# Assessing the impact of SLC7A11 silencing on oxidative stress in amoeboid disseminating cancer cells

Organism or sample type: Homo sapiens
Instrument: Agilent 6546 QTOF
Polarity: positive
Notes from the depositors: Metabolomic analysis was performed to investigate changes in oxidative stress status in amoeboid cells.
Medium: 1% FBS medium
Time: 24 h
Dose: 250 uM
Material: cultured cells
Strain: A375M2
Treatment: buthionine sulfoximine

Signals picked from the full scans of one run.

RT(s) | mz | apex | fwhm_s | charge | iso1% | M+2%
752 | 877.073 | 5.7e3 | 9 | - | - | -
752 | 926.229 | 5.4e3 | 6 | - | - | -
752 | 944.542 | 5.0e3 | 11 | - | - | -
752 | 860.003 | 5.0e3 | 5 | - | - | -
752 | 802.725 | 4.3e3 | 8 | - | - | -
752 | 1115.811 | 4.3e3 | 9 | - | - | -
753 | 566.841 | 5.6e3 | 41 | - | - | -
753 | 1094.180 | 5.4e3 | 10 | - | - | -
753 | 462.839 | 5.3e3 | 26 | - | - | -
753 | 934.613 | 5.3e3 | 10 | - | - | -
753 | 1003.239 | 4.7e3 | 8 | - | - | -
754 | 372.150 | 1.7e4 | 6 | - | - | -
754 | 350.168 | 7.7e3 | 5 | - | - | -
754 | 1002.912 | 6.2e3 | 7 | - | - | -
754 | 925.842 | 6.0e3 | 7 | - | - | -
754 | 926.147 | 6.0e3 | 8 | - | - | -
754 | 927.769 | 4.2e3 | 7 | - | - | -
755 | 443.186 | 1.7e4 | 5 | - | - | -
755 | 387.195 | 8.5e3 | 4 | - | - | -
755 | 1003.169 | 5.1e3 | 8 | - | - | -
755 | 1003.092 | 4.6e3 | 9 | - | - | -
755 | 626.768 | 4.6e3 | 27 | - | - | -
756 | 243.277 | 2.5e4 | 7 | 1 | 20 | -
756 | 802.733 | 4.8e3 | 7 | - | - | -
756 | 1105.551 | 4.3e3 | 5 | - | - | -
758 | 1277.936 | 8.0e3 | 4 | - | - | -
758 | 613.338 | 7.4e3 | 9 | - | - | -
758 | 1203.687 | 5.2e3 | 11 | - | - | -
758 | 1026.738 | 5.2e3 | 17 | - | - | -
758 | 394.850 | 4.1e3 | 18 | - | - | -
759 | 1135.697 | 8.2e3 | 19 | 3 | 249 | -
759 | 929.847 | 6.7e3 | 8 | - | - | -
759 | 1300.158 | 5.9e3 | 11 | - | - | -
759 | 1304.651 | 5.5e3 | 10 | - | - | -
759 | 1280.417 | 5.3e3 | 15 | 2 | 120 | -
759 | 1300.052 | 5.3e3 | 7 | - | - | -
759 | 326.866 | 5.2e3 | 25 | - | - | -
759 | 1023.146 | 5.1e3 | 10 | - | - | -
759 | 1282.536 | 4.7e3 | 5 | - | - | -
759 | 1485.183 | 4.6e3 | 5 | - | - | -
